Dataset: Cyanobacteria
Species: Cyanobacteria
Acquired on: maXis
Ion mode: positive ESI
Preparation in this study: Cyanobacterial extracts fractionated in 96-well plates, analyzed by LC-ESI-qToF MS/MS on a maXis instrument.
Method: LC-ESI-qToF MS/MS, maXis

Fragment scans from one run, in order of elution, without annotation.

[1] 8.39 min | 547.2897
> 116.064 67;
> 164.149 62;
> 274.202 77;
> 283.046 71;
> 317.202 64;
> 331.188 1000;
> 332.189 395;
> 335.199 62;
> 383.231 62;
> 386.679 67;
> 412.240 95;
> 432.235 73;
> 532.527 76;
> 545.401 172

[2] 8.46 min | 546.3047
> 130.050 73;
> 235.132 73;
> 243.084 91;
> 250.174 85;
> 251.159 105;
> 278.171 1000;
> 279.170 81;
> 331.188 71;
> 377.173 86;
> 412.240 80;
> 422.185 68;
> 446.201 111;
> 448.200 73;
> 510.325 121

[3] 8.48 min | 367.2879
> 75.087 325;
> 161.132 350;
> 250.104 433;
> 250.133 325;
> 253.002 300;
> 314.334 375;
> 343.777 450;
> 350.276 1000;
> 365.275 467;
> 365.776 350

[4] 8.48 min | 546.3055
> 203.065 53;
> 278.172 1000;
> 279.175 81;
> 410.224 78;
> 412.245 121;
> 413.248 57;
> 429.244 53;
> 446.203 132;
> 447.205 65;
> 448.219 97;
> 449.206 60;
> 511.312 57;
> 531.241 56;
> 544.374 56

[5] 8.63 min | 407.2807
> 145.015 76;
> 173.125 51;
> 177.129 51;
> 196.952 66;
> 198.135 62;
> 255.067 57;
> 333.849 54;
> 336.279 64;
> 337.280 69;
> 339.285 1000;
> 340.291 145;
> 340.331 65;
> 341.292 147;
> 361.268 76

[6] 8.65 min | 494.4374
> 178.127 72;
> 187.134 168;
> 336.278 1000;
> 336.779 515;
> 337.281 159;
> 355.249 92;
> 373.263 56

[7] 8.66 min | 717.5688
> 281.214 47;
> 299.224 83;
> 339.284 71;
> 355.251 479;
> 356.256 120;
> 357.252 45;
> 373.260 260;
> 374.266 71;
> 399.214 46;
> 401.257 1000;
> 402.260 281;
> 403.257 59;
> 419.266 81;
> 671.550 71

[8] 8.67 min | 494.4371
> 178.128 79;
> 187.133 119;
> 196.139 78;
> 336.277 1000;
> 336.778 497;
> 337.280 94;
> 338.274 46;
> 355.250 53;
> 356.790 42;
> 373.261 60

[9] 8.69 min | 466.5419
> 187.131 208;
> 194.990 187;
> 209.022 229;
> 228.165 196;
> 243.283 204;
> 267.127 179;
> 299.230 208;
> 340.313 179;
> 386.006 208;
> 395.230 196;
> 408.951 225;
> 422.218 183;
> 423.239 1000;
> 463.299 175

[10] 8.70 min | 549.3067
> 196.142 134;
> 202.125 112;
> 237.135 124;
> 275.198 144;
> 278.173 1000;
> 279.175 569;
> 333.201 396;
> 336.279 236;
> 337.291 134;
> 339.289 140;
> 389.255 110;
> 412.245 142;
> 446.202 106;
> 447.215 179

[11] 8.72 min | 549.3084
> 112.026 70;
> 201.130 83;
> 232.174 70;
> 278.170 1000;
> 279.174 283;
> 307.257 68;
> 319.205 68;
> 333.200 207;
> 336.773 177;
> 347.247 87;
> 412.251 188;
> 447.204 83;
> 448.193 95;
> 482.364 73

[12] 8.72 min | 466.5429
> 134.094 470;
> 141.047 482;
> 183.064 459;
> 191.143 494;
> 196.051 623;
> 199.063 530;
> 295.027 565;
> 321.231 517;
> 340.313 541;
> 361.317 541;
> 387.286 565;
> 423.240 1000;
> 424.235 659;
> 464.325 541

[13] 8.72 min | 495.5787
> 178.129 267;
> 214.070 257;
> 288.921 241;
> 303.223 225;
> 336.276 1000;
> 336.781 952;
> 337.281 626;
> 337.782 273;
> 338.264 251;
> 338.784 369;
> 351.313 246;
> 375.268 230;
> 441.203 241;
> 464.681 246

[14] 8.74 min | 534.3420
> 44.983 69;
> 236.128 111;
> 339.288 93;
> 369.156 69;
> 414.160 73;
> 474.309 1000;
> 475.317 265;
> 476.306 180;
> 477.303 105;
> 485.207 93;
> 491.221 78;
> 500.237 79;
> 515.242 216;
> 516.247 79

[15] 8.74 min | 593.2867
> 135.126 454;
> 221.205 491;
> 240.170 427;
> 267.117 427;
> 445.209 427;
> 458.996 436;
> 460.235 500;
> 461.228 482;
> 518.878 646;
> 533.252 1000;
> 534.259 573;
> 564.229 737;
> 565.285 482;
> 591.287 454

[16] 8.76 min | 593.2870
> 171.114 282;
> 255.178 250;
> 393.151 282;
> 403.287 335;
> 426.239 356;
> 461.229 255;
> 494.560 372;
> 505.202 378;
> 506.216 250;
> 533.252 1000;
> 534.254 537;
> 591.277 287;
> 591.322 686;
> 591.417 356

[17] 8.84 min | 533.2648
> 147.115 214;
> 450.177 274;
> 461.227 254;
> 468.359 319;
> 471.248 359;
> 474.311 371;
> 486.191 472;
> 487.243 266;
> 500.218 440;
> 501.225 230;
> 505.260 343;
> 515.239 1000;
> 516.244 831;
> 517.244 242

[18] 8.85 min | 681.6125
> 339.285 532;
> 340.289 116;
> 349.782 50;
> 365.302 1000;
> 366.303 366;
> 367.307 70

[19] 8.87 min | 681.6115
> 200.143 52;
> 339.286 346;
> 340.285 47;
> 365.302 1000;
> 366.302 399;
> 366.370 48;
> 367.310 47;
> 400.741 46;
> 493.251 42;
> 520.934 43;
> 526.929 40;
> 679.492 47

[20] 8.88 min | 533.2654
> 442.215 63;
> 471.252 81;
> 473.238 61;
> 477.253 56;
> 486.204 67;
> 487.247 94;
> 500.218 292;
> 501.222 104;
> 502.230 62;
> 505.260 71;
> 515.244 1000;
> 516.244 344;
> 517.251 104;
> 518.232 53

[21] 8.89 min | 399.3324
> 147.076 129;
> 173.094 775;
> 174.096 230;
> 175.110 151;
> 187.113 188;
> 191.105 1000;
> 192.107 108;
> 213.124 115;
> 213.162 129;
> 215.142 144;
> 241.155 147;
> 381.313 339;
> 381.360 125;
> 382.318 152

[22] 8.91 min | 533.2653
> 461.231 79;
> 471.251 60;
> 477.263 68;
> 486.202 63;
> 487.244 134;
> 500.218 189;
> 501.220 108;
> 502.227 64;
> 505.260 170;
> 506.257 80;
> 515.241 1000;
> 516.247 525;
> 517.252 105;
> 518.233 68

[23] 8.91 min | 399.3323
> 149.094 130;
> 173.095 1000;
> 175.111 278;
> 191.105 966;
> 192.109 136;
> 201.122 115;
> 213.128 115;
> 241.159 91;
> 301.215 88;
> 355.259 82;
> 373.257 93;
> 381.313 312;
> 382.313 268;
> 383.334 88

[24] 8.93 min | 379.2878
> 123.115 424;
> 151.145 443;
> 157.099 717;
> 167.188 509;
> 175.954 434;
> 179.097 849;
> 199.147 509;
> 256.292 434;
> 279.200 443;
> 281.234 472;
> 318.391 443;
> 339.290 434;
> 356.279 1000;
> 368.251 462

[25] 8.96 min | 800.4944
> 151.111 516;
> 226.950 1000;
> 339.166 537;
> 339.282 484;
> 364.243 537;
> 369.164 505;
> 461.239 484;
> 469.187 494;
> 469.373 570;
> 493.300 785;
> 531.847 548;
> 602.291 516;
> 613.354 925;
> 764.297 473

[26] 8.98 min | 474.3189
> 90.977 703;
> 141.163 483;
> 226.961 681;
> 263.143 560;
> 328.109 538;
> 339.282 1000;
> 361.234 516;
> 421.307 505;
> 438.231 505;
> 471.294 516;
> 471.328 659;
> 471.364 527;
> 472.219 549;
> 472.363 648

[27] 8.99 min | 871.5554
> 110.106 80;
> 225.156 78;
> 259.963 94;
> 286.182 87;
> 369.206 81;
> 416.240 83;
> 537.222 157;
> 553.258 359;
> 554.260 194;
> 555.235 1000;
> 556.237 544;
> 557.238 94;
> 636.933 81;
> 820.933 90

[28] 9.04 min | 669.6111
> 195.964 48;
> 229.115 48;
> 245.189 48;
> 339.284 846;
> 339.347 60;
> 340.289 201;
> 350.288 68;
> 350.796 69;
> 353.301 1000;
> 354.298 170;
> 374.221 53;
> 599.294 55;
> 649.272 52;
> 667.424 92

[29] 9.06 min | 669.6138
> 283.171 61;
> 301.299 56;
> 327.216 57;
> 339.049 58;
> 339.285 872;
> 340.291 236;
> 341.290 90;
> 353.225 58;
> 353.301 1000;
> 354.302 298;
> 486.595 70;
> 493.826 55;
> 502.305 56;
> 609.787 57

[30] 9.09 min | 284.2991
> 103.120 654;
> 135.052 727;
> 137.130 654;
> 149.063 818;
> 186.111 873;
> 196.246 745;
> 200.200 673;
> 214.220 800;
> 244.879 709;
> 247.179 1000;
> 250.133 891;
> 263.192 636;
> 268.296 636;
> 282.270 891

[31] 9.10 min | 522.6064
> 156.133 576;
> 196.098 712;
> 215.056 697;
> 224.163 1000;
> 270.311 788;
> 271.035 576;
> 301.130 743;
> 350.798 667;
> 359.277 743;
> 362.173 576;
> 366.279 591;
> 393.267 637;
> 452.309 546;
> 504.454 682

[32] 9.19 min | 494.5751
> 97.030 548;
> 156.081 781;
> 158.965 712;
> 242.287 603;
> 243.286 561;
> 281.141 548;
> 288.918 1000;
> 288.949 808;
> 294.210 630;
> 320.225 644;
> 415.265 945;
> 416.312 561;
> 479.146 575;
> 492.340 616

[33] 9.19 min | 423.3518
> 159.119 552;
> 288.917 418;
> 289.928 791;
> 294.125 612;
> 353.303 881;
> 354.306 1000;
> 357.137 552;
> 365.307 522;
> 381.290 478;
> 386.298 747;
> 407.350 612;
> 420.253 806;
> 421.223 851

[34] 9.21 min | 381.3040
> 109.098 938;
> 220.010 775;
> 239.233 800;
> 264.168 713;
> 316.908 613;
> 323.235 600;
> 333.285 650;
> 340.290 675;
> 354.089 600;
> 364.284 1000;
> 366.343 600;
> 378.295 851;
> 378.791 788;
> 379.782 638

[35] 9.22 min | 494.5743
> 135.056 303;
> 176.113 320;
> 188.106 385;
> 220.935 311;
> 254.212 311;
> 288.924 328;
> 381.297 1000;
> 382.301 352;
> 382.981 328;
> 383.304 311;
> 415.261 320;
> 423.352 361;
> 455.146 410;
> 487.917 385

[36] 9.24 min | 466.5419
> 137.053 236;
> 191.102 231;
> 213.945 242;
> 243.274 225;
> 243.942 313;
> 266.282 286;
> 329.124 231;
> 353.303 1000;
> 354.318 319;
> 442.236 209;
> 445.385 242;
> 452.339 236;
> 463.137 220;
> 463.367 291

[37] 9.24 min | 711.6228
> 231.166 57;
> 353.302 1000;
> 354.303 375;
> 355.313 66;
> 356.913 68;
> 363.303 57;
> 380.237 64;
> 381.295 614;
> 382.303 249;
> 383.306 83;
> 529.455 59;
> 537.287 57;
> 544.481 59;
> 551.465 57

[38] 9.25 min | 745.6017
> 164.106 113;
> 191.022 126;
> 216.919 98;
> 295.238 116;
> 353.309 169;
> 369.265 287;
> 387.278 182;
> 388.282 137;
> 415.269 1000;
> 416.270 109;
> 448.280 96;
> 700.597 137;
> 718.931 122;
> 743.574 114

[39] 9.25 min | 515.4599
> 156.093 71;
> 185.141 73;
> 194.138 135;
> 203.149 123;
> 204.144 89;
> 216.119 80;
> 350.294 1000;
> 350.796 417;
> 351.294 144;
> 352.277 73;
> 369.269 102;
> 387.282 81;
> 512.256 97;
> 515.457 76

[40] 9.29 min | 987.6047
> 140.103 41;
> 141.090 41;
> 158.961 44;
> 247.135 45;
> 422.226 48;
> 657.266 1000;
> 658.270 493;
> 659.282 134;
> 660.279 74

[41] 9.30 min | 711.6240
> 166.984 91;
> 246.866 97;
> 278.892 87;
> 294.931 91;
> 353.300 1000;
> 354.302 270;
> 381.293 505;
> 381.444 91;
> 382.296 162;
> 385.231 148;
> 420.890 87;
> 466.565 114;
> 549.297 87;
> 694.692 97

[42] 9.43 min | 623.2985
> 158.964 124;
> 460.223 121;
> 472.220 209;
> 477.228 194;
> 485.233 188;
> 504.244 136;
> 535.271 215;
> 545.254 1000;
> 546.259 455;
> 564.284 128;
> 573.248 387;
> 574.249 205;
> 605.278 172;
> 606.266 122

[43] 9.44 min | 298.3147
> 113.109 58;
> 184.891 61;
> 239.883 71;
> 240.229 61;
> 254.880 61;
> 255.147 67;
> 256.261 1000;
> 256.308 72;
> 257.267 276;
> 259.278 80;
> 279.870 75

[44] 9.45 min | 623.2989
> 459.215 146;
> 460.232 97;
> 486.203 131;
> 487.205 84;
> 499.211 108;
> 503.242 110;
> 535.271 134;
> 545.254 1000;
> 546.258 438;
> 565.273 83;
> 573.249 562;
> 574.255 239;
> 605.276 503;
> 606.279 177

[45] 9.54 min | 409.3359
> 159.077 684;
> 189.126 1000;
> 251.147 631;
> 254.279 702;
> 261.059 649;
> 301.158 649;
> 364.194 684;
> 377.343 825;
> 389.789 649;
> 400.025 895;
> 406.323 649;
> 406.817 702;
> 407.303 684;
> 407.332 684

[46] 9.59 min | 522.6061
> 158.976 677;
> 165.163 631;
> 169.121 600;
> 270.314 1000;
> 272.310 631;
> 284.182 616;
> 320.860 600;
> 362.919 877;
> 409.329 600;
> 443.238 846;
> 485.370 677;
> 519.349 892;
> 520.335 600;
> 520.576 815

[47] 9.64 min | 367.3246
> 100.077 345;
> 166.168 351;
> 184.886 264;
> 243.131 318;
> 253.873 264;
> 276.322 264;
> 280.183 331;
> 301.171 1000;
> 312.273 297;
> 346.135 284;
> 355.739 338;
> 364.300 284;
> 365.167 284;
> 365.305 453

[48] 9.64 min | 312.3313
> 107.968 788;
> 170.147 673;
> 206.912 1000;
> 246.157 712;
> 265.253 981;
> 310.314 846

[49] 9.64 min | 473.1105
> 116.055 88;
> 130.061 97;
> 172.114 450;
> 173.125 88;
> 268.038 105;
> 279.328 114;
> 293.140 114;
> 302.160 90;
> 395.749 99;
> 432.198 88;
> 451.335 143;
> 471.104 1000;
> 471.220 97;
> 473.104 591

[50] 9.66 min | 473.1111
> 116.050 151;
> 131.080 60;
> 134.105 67;
> 134.996 59;
> 172.113 323;
> 174.109 60;
> 190.069 59;
> 286.030 76;
> 288.041 102;
> 359.326 66;
> 386.303 63;
> 425.119 73;
> 471.103 1000;
> 471.323 85

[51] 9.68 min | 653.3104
> 226.949 855;
> 243.945 379;
> 421.240 421;
> 466.231 355;
> 492.195 398;
> 503.236 614;
> 549.285 428;
> 566.279 693;
> 567.292 404;
> 575.257 464;
> 593.260 500;
> 620.416 410;
> 620.911 404;
> 635.288 1000

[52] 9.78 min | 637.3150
> 158.963 176;
> 226.952 150;
> 362.919 156;
> 430.911 152;
> 473.229 351;
> 503.238 128;
> 504.205 161;
> 559.271 1000;
> 560.271 364;
> 561.278 240;
> 587.266 373;
> 588.271 143;
> 619.291 924;
> 620.294 312

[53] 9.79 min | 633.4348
> 158.962 187;
> 226.946 166;
> 430.918 171;
> 460.218 186;
> 473.226 202;
> 503.241 186;
> 545.253 186;
> 549.285 192;
> 559.267 1000;
> 560.271 417;
> 587.263 667;
> 588.261 150;
> 619.289 533;
> 620.287 208

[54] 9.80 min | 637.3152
> 226.950 229;
> 459.220 118;
> 473.234 158;
> 485.231 132;
> 503.241 234;
> 504.241 121;
> 549.278 117;
> 550.282 123;
> 559.268 1000;
> 560.272 692;
> 587.263 362;
> 588.265 156;
> 619.288 596;
> 620.289 362

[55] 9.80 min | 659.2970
> 535.236 265;
> 537.224 498;
> 539.205 283;
> 555.273 379;
> 557.209 265;
> 583.263 338;
> 584.275 388;
> 585.251 548;
> 586.251 251;
> 599.260 1000;
> 600.266 630;
> 627.262 434;
> 641.270 402;
> 642.270 502

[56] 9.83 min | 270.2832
> 155.857 846;
> 161.137 1000;
> 186.130 692;
> 205.851 807;
> 207.098 673;
> 248.182 788

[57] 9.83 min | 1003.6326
> 659.285 1000;
> 660.286 403;
> 661.288 132

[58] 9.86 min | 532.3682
> 131.080 331;
> 167.180 338;
> 201.152 410;
> 357.318 338;
> 364.314 1000;
> 364.811 597;
> 365.810 374;
> 367.309 482;
> 375.663 324;
> 403.344 389;
> 446.314 403;
> 529.244 331;
> 529.393 324;
> 530.377 619

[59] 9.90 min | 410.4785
> 135.057 494;
> 179.086 627;
> 209.177 461;
> 229.023 472;
> 277.893 583;
> 341.225 561;
> 349.201 406;
> 371.163 638;
> 390.336 428;
> 392.466 528;
> 393.804 417;
> 408.207 483;
> 408.247 450;
> 408.337 1000

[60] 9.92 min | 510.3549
> 137.060 60;
> 173.131 63;
> 242.288 63;
> 256.299 66;
> 306.888 79;
> 329.251 79;
> 367.326 66;
> 373.714 66;
> 382.363 66;
> 451.794 64;
> 499.350 66;
> 507.320 63;
> 507.441 66;
> 508.582 1000
